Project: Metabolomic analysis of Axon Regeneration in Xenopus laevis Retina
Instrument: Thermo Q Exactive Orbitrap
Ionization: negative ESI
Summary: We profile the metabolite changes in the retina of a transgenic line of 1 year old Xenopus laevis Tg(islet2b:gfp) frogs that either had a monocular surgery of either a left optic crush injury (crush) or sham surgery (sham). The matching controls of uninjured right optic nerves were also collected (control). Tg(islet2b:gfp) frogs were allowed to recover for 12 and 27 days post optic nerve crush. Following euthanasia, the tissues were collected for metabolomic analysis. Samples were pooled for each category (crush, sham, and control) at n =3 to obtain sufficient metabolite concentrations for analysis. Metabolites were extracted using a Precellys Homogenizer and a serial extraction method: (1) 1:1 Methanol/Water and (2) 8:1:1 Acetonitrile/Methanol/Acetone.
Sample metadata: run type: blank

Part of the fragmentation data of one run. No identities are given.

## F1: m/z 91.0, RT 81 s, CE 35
53.7 ... 36; 59.2 ... 37; 62.1 ... 38; 70.6 ... 36; 75.6 ... 42; 80.7 ... 40; 85.3 ... 47; 87.7 ... 67; 87.7 ... 80; 87.7 ... 100

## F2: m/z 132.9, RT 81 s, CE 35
132.9 ... 100

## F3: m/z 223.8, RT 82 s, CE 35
87.7 ... 4; 121.9 ... 3; 123.9 ... 100; 125.9 ... 73; 223.8 ... 50

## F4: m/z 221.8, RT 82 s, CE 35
123.9 ... 100; 221.8 ... 29

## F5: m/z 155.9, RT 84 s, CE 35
58.0 ... 97; 155.9 ... 100; 156.1 ... 3

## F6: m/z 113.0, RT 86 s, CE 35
69.0 ... 100; 113.0 ... 7

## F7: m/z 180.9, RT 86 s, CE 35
58.0 ... 53; 60.0 ... 5; 70.6 ... 1; 80.9 ... 1; 83.0 ... 1; 84.3 ... 1; 87.7 ... 1; 87.7 ... 2; 91.9 ... 3; 92.9 ... 1; 95.0 ... 1; 95.9 ... 1; 111.4 ... 1; 114.9 ... 12; 116.9 ... 46; 136.9 ... 1; 136.9 ... 3; 137.9 ... 2; 138.1 ... 1; 155.7 ... 1; 180.8 ... 12; 180.9 ... 100

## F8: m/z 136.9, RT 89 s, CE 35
53.1 ... 1; 61.2 ... 1; 62.1 ... 1; 62.7 ... 1; 66.4 ... 1; 67.2 ... 1; 70.8 ... 1; 71.6 ... 1; 78.5 ... 1; 80.0 ... 1; 81.1 ... 1; 81.2 ... 2; 87.7 ... 2; 87.7 ... 1; 87.7 ... 2; 94.0 ... 1; 96.2 ... 1; 131.5 ... 2; 136.9 ... 100

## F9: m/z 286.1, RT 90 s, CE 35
69.0 ... 97; 113.0 ... 100

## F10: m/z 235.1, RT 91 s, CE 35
62.0 ... 100; 87.7 ... 2; 91.9 ... 2; 103.9 ... 3; 134.9 ... 6

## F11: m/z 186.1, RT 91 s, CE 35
60.9 ... 5; 62.0 ... 7; 69.0 ... 8; 70.4 ... 5; 70.6 ... 4; 72.7 ... 5; 72.8 ... 5; 81.0 ... 5; 87.1 ... 5; 87.7 ... 6; 91.9 ... 7; 91.9 ... 11; 94.3 ... 5; 103.9 ... 5; 110.5 ... 5; 113.0 ... 32; 113.0 ... 5; 134.8 ... 5; 147.2 ... 5; 156.1 ... 23; 158.9 ... 5; 186.1 ... 100

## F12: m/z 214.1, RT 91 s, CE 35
55.0 ... 11; 61.7 ... 12; 62.0 ... 13; 67.0 ... 10; 70.6 ... 12; 70.6 ... 10; 81.1 ... 14; 87.7 ... 29; 87.7 ... 14; 91.9 ... 25; 109.8 ... 12; 122.9 ... 28; 131.4 ... 10; 156.1 ... 58; 156.5 ... 14; 157.3 ... 10; 158.8 ... 10; 183.0 ... 12; 194.0 ... 10; 196.5 ... 11; 210.1 ... 11; 214.1 ... 100

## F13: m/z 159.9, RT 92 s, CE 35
58.0 ... 58; 60.0 ... 13; 62.0 ... 3; 69.0 ... 7; 70.0 ... 1; 103.0 ... 3; 104.0 ... 3; 105.0 ... 2; 113.0 ... 5; 123.9 ... 1; 125.9 ... 1; 131.0 ... 6; 132.0 ... 7; 133.0 ... 5; 159.8 ... 2; 159.9 ... 100

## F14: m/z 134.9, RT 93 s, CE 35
62.0 ... 1; 134.9 ... 100

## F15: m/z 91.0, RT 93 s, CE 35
57.8 ... 99; 60.0 ... 84; 68.3 ... 82; 70.6 ... 99; 70.6 ... 84; 85.4 ... 97; 87.7 ... 96; 87.7 ... 100

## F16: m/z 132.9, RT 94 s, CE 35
55.0 ... 1; 132.9 ... 100

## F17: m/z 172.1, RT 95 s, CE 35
131.1 ... 2; 156.1 ... 50; 157.1 ... 5; 172.1 ... 100

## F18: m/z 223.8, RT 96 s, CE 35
87.7 ... 4; 91.9 ... 3; 121.9 ... 3; 123.9 ... 100; 125.9 ... 80; 179.0 ... 2; 223.8 ... 41

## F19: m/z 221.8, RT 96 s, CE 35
123.9 ... 100; 221.8 ... 18

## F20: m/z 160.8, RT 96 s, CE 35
50.1 ... 3; 57.4 ... 2; 57.9 ... 2; 60.0 ... 4; 60.5 ... 2; 62.1 ... 2; 62.1 ... 3; 64.0 ... 2; 70.4 ... 3; 87.5 ... 2; 87.7 ... 5; 87.7 ... 3; 94.0 ... 2; 104.0 ... 2; 105.0 ... 4; 110.3 ... 3; 113.0 ... 3; 115.0 ... 2; 131.3 ... 3; 133.0 ... 15; 160.8 ... 100; 161.0 ... 4

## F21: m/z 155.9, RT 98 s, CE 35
58.0 ... 83; 155.9 ... 100; 156.1 ... 2

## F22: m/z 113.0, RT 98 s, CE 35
69.0 ... 100; 113.0 ... 7

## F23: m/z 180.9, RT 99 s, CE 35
58.0 ... 55; 59.0 ... 2; 60.0 ... 5; 87.7 ... 7; 100.6 ... 2; 105.5 ... 2; 106.8 ... 2; 110.4 ... 2; 110.5 ... 2; 113.0 ... 3; 114.9 ... 8; 116.9 ... 48; 131.2 ... 2; 131.5 ... 2; 136.9 ... 2; 144.4 ... 2; 150.7 ... 2; 158.6 ... 2; 159.0 ... 2; 178.7 ... 2; 180.8 ... 7; 180.9 ... 100

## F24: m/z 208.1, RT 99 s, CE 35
62.0 ... 3; 62.0 ... 2; 70.6 ... 4; 71.0 ... 2; 80.6 ... 2; 85.4 ... 3; 87.7 ... 3; 87.7 ... 6; 91.9 ... 5; 103.4 ... 3; 110.3 ... 2; 119.0 ... 9; 124.8 ... 3; 131.3 ... 3; 131.3 ... 3; 156.1 ... 14; 157.9 ... 3; 159.9 ... 7; 162.8 ... 5; 164.3 ... 3; 172.1 ... 100; 173.1 ... 9

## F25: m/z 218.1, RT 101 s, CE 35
156.1 ... 15; 172.1 ... 100; 173.1 ... 7

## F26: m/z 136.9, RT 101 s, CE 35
93.0 ... 1; 136.9 ... 100; 137.0 ... 1

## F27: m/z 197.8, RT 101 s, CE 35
62.0 ... 3; 91.9 ... 3; 108.9 ... 6; 159.0 ... 2; 160.8 ... 36; 162.8 ... 100; 197.8 ... 69

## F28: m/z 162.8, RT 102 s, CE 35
58.0 ... 3; 87.7 ... 5; 110.3 ... 2; 119.0 ... 100; 162.8 ... 84; 162.9 ... 3; 163.0 ... 4

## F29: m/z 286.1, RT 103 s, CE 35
69.0 ... 68; 91.9 ... 2; 113.0 ... 100

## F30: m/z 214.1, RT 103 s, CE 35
62.0 ... 4; 75.6 ... 3; 87.7 ... 5; 90.6 ... 3; 91.9 ... 6; 100.1 ... 3; 110.3 ... 3; 122.9 ... 10; 124.4 ... 3; 126.5 ... 3; 127.9 ... 3; 130.2 ... 2; 131.2 ... 3; 153.5 ... 3; 156.1 ... 28; 159.1 ... 3; 159.1 ... 3; 163.8 ... 3; 172.1 ... 3; 186.9 ... 8; 188.7 ... 2; 214.1 ... 100
